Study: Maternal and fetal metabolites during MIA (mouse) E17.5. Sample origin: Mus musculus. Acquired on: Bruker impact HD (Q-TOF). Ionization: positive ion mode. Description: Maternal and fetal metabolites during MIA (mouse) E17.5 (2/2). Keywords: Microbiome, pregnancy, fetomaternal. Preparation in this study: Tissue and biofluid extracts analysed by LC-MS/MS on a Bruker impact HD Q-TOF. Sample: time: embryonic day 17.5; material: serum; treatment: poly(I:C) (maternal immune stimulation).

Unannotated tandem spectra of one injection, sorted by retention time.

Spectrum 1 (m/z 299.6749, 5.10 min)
mz,intensity
112.9917,20
121.0232,16
125.9835,17
136.9282,17
137.0783,14
149.9527,21
153.0776,11
154.9398,17
156.9371,11
158.9234,18
165.0153,12
173.0999,17
180.9597,21
181.0282,11
184.0758,52
198.9697,29
220.9692,13
221.1653,12
228.9848,23
231.1083,17
232.9782,11
240.0380,17
254.9880,15
257.2439,12
281.7125,11
281.9181,15
282.2407,17
283.2842,16
290.8071,15
290.9104,16
290.9344,15
291.1719,33
296.0547,11
299.6705,100

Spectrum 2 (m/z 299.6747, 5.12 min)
mz,intensity
98.1019,44
104.1085,70
112.9911,54
119.0014,27
135.0779,40
136.9306,31
137.0974,24
150.1429,39
159.1185,46
172.9530,24
174.8519,43
174.9902,26
180.9552,27
183.1501,57
184.0056,33
184.0770,51
185.0792,34
192.9585,31
197.1309,26
198.9681,31
216.9810,27
223.1142,26
228.8946,29
234.9888,26
239.1214,23
241.1658,24
242.8547,37
254.1908,39
275.0260,57
275.9602,36
280.2401,30
282.1678,63
291.1723,100
296.0271,16
296.0550,24

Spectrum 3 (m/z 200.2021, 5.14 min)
mz,intensity
130.1243,10
141.0740,6
146.9559,12
155.9777,10
158.9617,24
166.9094,9
168.9760,8
176.0105,10
176.9790,8
182.0821,13
194.9956,10
200.2032,100

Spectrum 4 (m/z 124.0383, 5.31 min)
mz,intensity
84.9585,11
108.9609,8
115.9642,6
117.9610,18
124.0405,100

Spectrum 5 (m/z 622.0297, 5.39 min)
mz,intensity
90.9764,5
99.0801,7
184.0774,6
185.9803,6
188.9565,6
196.9694,7
199.8939,7
246.9191,5
247.9279,5
250.9153,6
265.9480,6
268.2705,5
282.1571,5
287.9485,6
289.9435,9
290.9412,5
294.2419,6
296.9786,6
351.8474,5
355.1116,6
357.2374,5
366.2569,7
388.7293,6
401.7674,8
416.8168,7
457.7268,6
464.3821,5
477.9928,6
497.0347,7
509.8896,10
518.8939,6
543.8329,6
605.6415,5
619.4471,10
620.4216,6
622.0328,100

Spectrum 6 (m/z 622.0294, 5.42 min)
mz,intensity
174.9151,7
186.9662,9
212.9041,9
237.0443,10
254.9226,7
265.9313,8
272.9467,9
309.8134,8
312.0173,6
322.9377,9
323.3899,7
327.9663,8
330.8983,8
348.9202,7
354.9342,7
365.0603,13
393.9664,11
413.9765,8
427.3499,8
438.0475,9
443.5039,10
460.7754,8
466.6996,14
469.7999,7
472.7435,6
481.2065,7
492.0207,7
511.8362,16
552.9191,10
553.2312,8
566.9415,8
595.0927,7
599.8130,8
605.8712,8
611.2398,8
622.0299,100

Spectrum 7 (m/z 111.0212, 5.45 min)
mz,intensity
85.8838,25
87.0044,73
88.0083,76
89.0033,22
92.0849,36
96.0084,15
97.0106,100
97.0298,22
97.1095,7
98.0092,35
98.9965,17
99.0135,20
100.0113,47
106.0149,75
107.0123,16
109.0177,84
111.0224,86

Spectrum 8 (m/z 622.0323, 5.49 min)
mz,intensity
180.0054,12
192.9595,11
226.9093,13
240.8588,14
242.2530,10
245.9378,10
247.9349,11
249.8417,11
270.9212,10
287.9609,11
290.9392,10
290.9844,10
356.0596,10
394.9736,11
400.8051,10
410.7455,10
415.9769,10
416.8344,12
433.9305,13
435.9810,10
447.2942,10
461.4934,10
467.7527,13
477.9394,9
478.9840,9
535.8013,15
547.8875,15
550.3456,10
555.1510,12
558.9307,22
568.0124,11
569.3371,12
578.0118,13
579.9625,14
619.3237,15
622.0266,100

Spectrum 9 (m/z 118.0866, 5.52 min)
mz,intensity
116.9701,12
117.9604,9
118.0529,10
118.0862,100

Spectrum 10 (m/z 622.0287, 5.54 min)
mz,intensity
135.9618,6
136.9746,6
182.9730,5
183.0782,6
184.0696,5
210.9194,5
212.9191,5
229.9453,5
243.9417,6
291.9368,6
328.9679,7
329.1159,5
345.0983,6
351.1027,6
355.7508,5
372.7611,12
382.8872,5
388.8557,5
411.9844,8
424.3196,5
435.6650,9
450.9353,5
455.2065,6
463.5118,8
516.7309,6
537.6786,5
540.0099,8
543.1039,5
558.2473,5
561.0324,6
577.0950,6
578.7391,8
619.3932,9
619.4232,9
620.3557,5
622.0266,100

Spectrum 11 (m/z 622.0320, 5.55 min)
mz,intensity
184.0772,5
184.9921,4
227.9180,4
270.9758,4
273.0218,4
308.8997,4
331.9439,6
335.1809,5
351.9630,5
362.7395,4
374.7880,3
386.8593,3
409.8728,4
432.8569,3
433.0380,3
443.7574,4
448.9735,4
458.0189,4
475.9989,4
481.4091,6
481.7602,4
508.4660,5
515.3182,4
530.4193,4
540.0067,12
547.2098,4
547.4681,6
549.5619,4
550.0038,4
558.0054,5
567.6694,4
592.4626,5
605.1299,4
619.3735,4
619.4366,12
622.0322,100

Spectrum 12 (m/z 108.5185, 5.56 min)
mz,intensity
96.0096,100
99.0154,90

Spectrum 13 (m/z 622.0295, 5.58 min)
mz,intensity
90.9788,6
163.0183,8
225.9319,8
228.9698,7
251.9201,10
267.9452,5
307.9489,7
331.9519,8
350.8278,6
353.9571,6
365.9490,6
366.8463,8
368.9351,8
379.4264,11
389.2628,5
406.1215,7
413.2776,13
430.0149,5
432.9159,7
440.9802,6
455.9842,6
468.3076,8
476.0099,5
501.1221,6
514.6694,6
540.0163,10
545.6852,6
550.8102,10
561.9453,8
563.1909,6
564.9821,7
566.8849,6
600.8286,9
619.3629,11
619.3962,8
622.0237,100

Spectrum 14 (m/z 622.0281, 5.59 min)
mz,intensity
139.0127,7
207.9402,8
237.0683,11
257.7082,7
260.0049,12
270.9874,7
280.8735,7
281.9671,8
287.9482,13
289.9442,9
311.9449,6
320.9774,6
333.9061,9
338.2029,8
341.1210,13
350.7918,7
351.7605,10
357.0829,10
364.1183,8
372.6832,8
383.9329,8
413.9859,7
449.4470,9
475.9893,8
538.9383,7
539.0024,6
544.7785,8
554.9293,8
556.0433,6
565.2416,8
578.6633,6
584.8672,6
602.5275,8
619.3590,12
619.4560,6
622.0308,100

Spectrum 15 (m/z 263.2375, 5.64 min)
mz,intensity
81.0721,16
95.0851,62
114.0988,47
133.1000,27
134.1060,33
135.0155,51
138.1418,36
148.1221,33
151.1157,33
161.1338,21
164.1496,25
180.0078,33
191.1893,26
192.8737,34
198.9633,44
202.0243,23
202.8931,27
238.9387,44
245.2252,100
246.2353,42
256.8856,30

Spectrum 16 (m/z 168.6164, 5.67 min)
mz,intensity
115.9988,77
125.9473,80
136.0683,100
143.9989,60
151.1141,93

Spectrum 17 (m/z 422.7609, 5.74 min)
mz,intensity
86.0944,10
125.0000,23
126.1302,12
139.8826,15
155.9991,8
163.0129,14
166.0706,9
170.9607,21
174.9588,7
184.0746,9
185.0179,15
220.9680,8
233.1206,8
248.1382,9
263.9546,7
264.8444,13
277.8129,10
287.8787,12
312.1926,15
314.8142,9
332.4056,10
334.2110,8
343.1943,19
343.8268,11
344.8631,8
359.2504,8
362.2059,9
363.8928,10
367.0446,10
367.1985,100
368.2048,26
377.9896,14
382.7374,18
394.8371,13
408.2307,10
420.2547,8

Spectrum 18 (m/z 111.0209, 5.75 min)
mz,intensity
79.9964,19
87.9956,23
88.0041,24
88.0236,28
90.0087,13
96.0111,21
97.0091,100
97.0284,16
98.0104,65
99.0116,31
100.0136,29
106.0159,97
109.0208,40
111.0187,33

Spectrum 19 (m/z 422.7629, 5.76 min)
mz,intensity
77.0197,12
86.0991,12
140.1384,15
166.8742,12
184.0725,12
196.9147,10
203.1820,15
212.9671,12
214.9884,11
220.0262,9
235.1416,13
237.8676,14
238.8834,10
257.8676,12
299.9647,9
313.2840,16
322.0498,15
332.7971,12
339.1794,12
343.1931,35
357.2244,11
359.8653,10
362.9436,16
367.0610,13
367.1947,100
367.3932,17
368.2062,22
371.1835,14
383.3597,15
385.1938,13
385.7587,10
386.2058,12
389.9920,12
395.1707,12
419.2565,14
422.7617,36

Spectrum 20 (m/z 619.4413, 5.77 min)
mz,intensity
135.0027,3
135.1223,4
184.0717,7
216.0945,3
225.0444,3
230.9071,4
243.9415,4
263.0948,3
270.9224,3
275.0945,3
277.9491,3
285.7621,3
287.9464,3
290.9243,3
305.9263,3
316.9485,3
331.9515,3
359.3870,6
392.3333,3
444.0758,3
461.8174,3
467.9421,4
470.2169,4
477.7639,3
500.8547,4
519.8074,5
529.8203,3
538.8156,3
548.7458,3
558.0191,5
558.7892,3
571.0073,3
572.8346,4
582.8210,4
600.0142,4
619.4398,100

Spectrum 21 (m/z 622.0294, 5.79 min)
mz,intensity
157.0198,5
290.9231,4
540.0073,4
551.7985,4
619.3655,13
619.4374,100
620.4442,38
622.0284,42

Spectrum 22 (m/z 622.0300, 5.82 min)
mz,intensity
247.9270,10
266.8617,8
294.9321,9
306.0195,10
308.9392,8
311.9494,12
331.9662,8
339.2100,8
340.8167,7
343.0489,7
343.9709,9
351.9705,12
359.3476,8
373.9711,9
393.9691,9
394.4253,11
399.4206,9
400.7248,11
438.8090,8
455.9920,8
489.7588,11
502.8599,13
508.2612,10
523.9956,11
535.8904,8
536.7563,8
570.3226,9
573.2001,8
580.9514,8
581.9556,9
584.5898,8
588.3337,11
599.2492,8
619.4408,100
620.4316,10
622.0345,89

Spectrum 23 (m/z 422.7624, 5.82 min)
mz,intensity
99.1164,12
125.0058,14
129.9948,11
133.0733,11
140.9138,13
150.0258,14
184.0307,11
191.0180,12
195.0017,10
197.1642,17
205.0370,11
210.0549,14
239.1408,10
250.0547,14
260.1224,9
267.0823,9
272.8497,9
295.1187,9
318.2871,12
341.2393,15
343.1908,11
344.2054,13
353.1959,12
365.1355,17
365.1834,11
367.1566,12
367.1953,100
368.2046,25
374.8435,15
378.8161,9
380.2315,11
385.1956,11
397.8125,11
419.2438,12
421.0566,11
422.7575,55

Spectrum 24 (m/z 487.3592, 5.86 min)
mz,intensity
101.0737,4
143.0709,4
191.0638,3
249.0922,5
279.9473,4
279.9786,5
313.0880,6
323.7159,4
331.3354,4
337.2084,3
341.1449,5
348.7891,3
350.9475,3
360.1604,3
364.2198,4
381.8340,8
394.8405,4
401.2324,5
416.8134,4
420.8161,3
426.0480,4
426.7398,4
428.4896,6
429.0149,4
435.4533,4
440.0301,8
448.0645,6
460.0052,4
461.9261,4
466.2136,5
466.7555,4
469.4427,3
469.8922,3
484.2845,8
485.3320,7
487.3622,100

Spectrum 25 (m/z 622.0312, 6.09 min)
mz,intensity
89.1091,9
140.0709,6
180.9154,6
183.0117,6
194.8222,7
212.9166,7
249.9293,10
289.9352,8
292.9220,7
299.3310,11
308.9222,7
311.9436,7
312.8748,8
317.1704,8
324.8606,6
331.9525,8
353.9800,11
373.9734,8
380.9917,6
396.7358,10
417.9660,6
452.8480,8
471.9914,7
493.9911,7
539.9540,10
555.4799,7
563.9230,8
570.8298,10
577.9898,6
578.7196,9
579.3007,9
599.9692,7
603.0272,12
619.3564,13
619.3937,7
622.0306,100

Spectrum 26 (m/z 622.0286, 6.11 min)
mz,intensity
131.0498,8
141.9492,9
167.9321,7
173.9693,8
196.8920,7
204.9739,11
209.8960,6
216.8307,6
224.8590,8
243.9422,10
248.9398,7
264.9384,8
288.9394,7
316.0723,11
322.3503,8
352.9440,9
388.9033,11
391.8563,8
413.9692,8
414.9076,10
436.2869,12
444.4799,10
448.6899,8
455.7878,10
456.0048,8
477.9992,8
523.7847,10
537.9911,8
539.9988,18
557.9238,8
557.9590,8
578.3081,8
592.3204,7
598.5152,10
620.1395,8
622.0300,100

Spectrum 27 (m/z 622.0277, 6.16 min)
mz,intensity
140.9219,8
143.9823,8
222.0390,8
227.9267,8
239.0242,7
247.9325,13
250.8440,8
256.2567,8
265.9404,11
287.9468,8
296.9305,8
301.7924,9
310.0134,9
312.8849,9
317.8615,8
329.9559,16
351.9648,10
354.6997,11
365.1824,11
367.1334,11
367.1892,8
384.7411,8
386.2323,10
397.0163,11
410.8253,14
434.2537,8
458.3913,12
458.7183,11
520.5638,8
521.6237,9
547.6739,8
582.1591,10
584.6943,8
603.2286,9
619.3589,8
622.0291,100

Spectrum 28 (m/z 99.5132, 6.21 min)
mz,intensity
78.9999,71
79.0202,75
85.9454,42
88.0059,48
88.0242,90
96.0134,92
97.0090,100

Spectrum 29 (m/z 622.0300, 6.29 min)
mz,intensity
131.9504,6
184.0722,14
184.9738,5
185.0777,5
198.0860,8
234.9660,5
246.9206,5
256.2668,5
267.9482,5
269.9422,7
285.9558,6
289.9368,6
291.9308,5
309.9502,6
331.0069,6
361.8412,9
388.8149,8
393.9638,9
425.2996,7
437.7787,5
447.0207,7
457.2145,6
506.9828,6
526.2484,6
528.6923,6
557.0645,7
558.7365,7
560.1735,5
565.9259,6
572.8348,7
582.9333,9
602.0458,6
603.0662,7
619.4910,6
620.3643,16
622.0281,100

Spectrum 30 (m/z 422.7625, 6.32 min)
mz,intensity
85.1036,6
155.0076,7
161.0510,6
163.0163,11
184.0846,7
186.0201,9
202.9549,6
204.9089,8
212.9773,12
223.0632,7
244.8448,7
277.0482,7
281.2133,7
303.1471,10
313.2155,10
316.1466,7
317.1989,10
319.3155,7
321.0527,6
331.2138,14
341.1784,6
343.1915,33
358.2325,19
361.1998,6
362.2123,6
364.3725,8
367.1911,100
368.0800,8
368.1933,21
379.0002,6
382.3191,7
393.2190,8
401.9109,6
402.0163,8
419.2533,11
422.7679,17

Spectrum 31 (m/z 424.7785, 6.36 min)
mz,intensity
133.0855,9
145.1052,9
155.9922,11
163.0134,21
185.0710,8
198.9405,9
205.0534,9
222.1027,8
247.1322,13
275.0498,8
278.0905,10
283.1480,15
295.1169,11
316.3299,11
328.8244,9
331.2117,15
341.3296,12
343.1928,85
358.9017,9
361.2007,45
362.2031,11
363.2373,14
367.1238,10
367.1955,100
368.1731,19
368.1987,15
374.9637,14
379.9417,8
385.2090,18
401.2386,9
407.9778,8
422.7574,33
422.7953,13
423.2282,9
423.2616,31
424.7768,82

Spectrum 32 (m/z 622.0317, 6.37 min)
mz,intensity
165.0746,9
180.9485,9
196.0357,6
201.0109,8
244.9396,7
248.1255,7
248.9199,12
267.9288,8
270.9944,8
274.9319,13
309.8108,7
314.7948,7
340.2131,6
369.1753,5
371.9687,7
393.9720,7
406.9850,5
409.8939,7
435.7499,5
453.7990,5
477.9820,6
478.0061,5
497.7928,5
502.0706,5
504.6877,9
515.8706,5
560.0972,5
563.3870,6
574.6668,10
578.9667,5
592.6218,6
595.8742,7
598.7482,7
619.3627,15
620.3846,5
622.0294,100

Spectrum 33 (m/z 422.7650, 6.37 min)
mz,intensity
81.0659,9
86.0971,9
109.0229,9
140.0691,11
159.0109,15
163.0226,9
170.0231,10
181.0293,18
190.8828,11
193.0369,9
206.0955,9
208.9736,16
243.8550,11
251.0944,10
258.0455,11
293.9970,22
295.1168,12
304.8409,10
310.8927,16
331.2137,16
337.1377,11
343.1997,30
345.2055,11
355.2732,10
356.9320,9
361.2109,37
366.4515,13
367.1943,66
368.1471,12
368.2036,27
371.1865,13
380.3333,9
385.2030,12
389.4357,11
394.8025,24
422.7626,100

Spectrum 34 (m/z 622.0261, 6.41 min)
mz,intensity
221.9352,4
232.8166,5
245.9318,7
260.9211,6
263.9895,5
287.9450,8
289.8503,9
301.0269,6
307.9465,5
315.3455,7
333.7717,9
344.8774,7
352.9131,6
407.7946,4
413.9858,11
422.2589,7
433.7118,5
456.9852,4
469.1693,7
475.9877,8
477.9686,5
493.2191,5
494.0179,9
497.7851,5
499.1054,5
502.5641,4
507.7685,7
540.0128,16
549.5652,4
574.6781,4
591.1400,8
592.7773,5
598.7686,5
605.3318,9
620.3802,6
622.0314,100

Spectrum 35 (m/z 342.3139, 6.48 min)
mz,intensity
149.1303,6
163.1523,6
176.0031,4
245.2363,4
247.2453,9
265.2477,8
282.2803,100
283.2819,20
301.2538,19
301.7499,6
302.2023,5
310.2633,6

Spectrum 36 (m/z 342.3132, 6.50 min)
mz,intensity
83.0859,11
97.1019,5
125.0948,4
184.1739,6
188.0229,4
247.2466,11
265.2558,10
282.2823,100
283.2829,18
301.2548,55
301.7529,4

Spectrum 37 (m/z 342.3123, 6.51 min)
mz,intensity
97.1022,4
109.1003,5
111.1184,5
114.0929,6
135.1125,6
139.1096,4
156.1419,5
181.1555,5
202.0418,5
247.2425,6
265.2522,7
282.2787,100
283.2828,16
284.2868,4
301.2544,40
301.7568,19
302.7635,5
321.7686,5

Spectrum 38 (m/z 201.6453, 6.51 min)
mz,intensity
148.9778,18
168.0722,14
169.8147,25
169.8443,25
170.1254,16
171.1167,16
177.9567,23
178.7815,26
178.8126,26
178.9925,18
179.1316,95
180.9318,8
184.0650,8
185.0734,19
187.8264,10
188.1357,100
189.7872,10
190.1354,86
197.1338,18
199.1431,14

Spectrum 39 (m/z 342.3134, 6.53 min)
mz,intensity
87.0249,5
95.0859,10
135.1165,6
167.1416,4
188.1370,6
247.2426,8
265.2509,11
282.1550,4
282.2185,4
282.2805,100
283.2863,24
301.1879,5
301.2099,6
301.2563,50
301.7565,27
302.2560,5

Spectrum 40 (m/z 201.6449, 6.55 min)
mz,intensity
158.9598,21
169.8249,34
176.9717,23
177.0240,19
179.1323,100
184.0617,18
187.8096,12
188.1350,73
197.1410,58
197.9886,16
199.8354,12
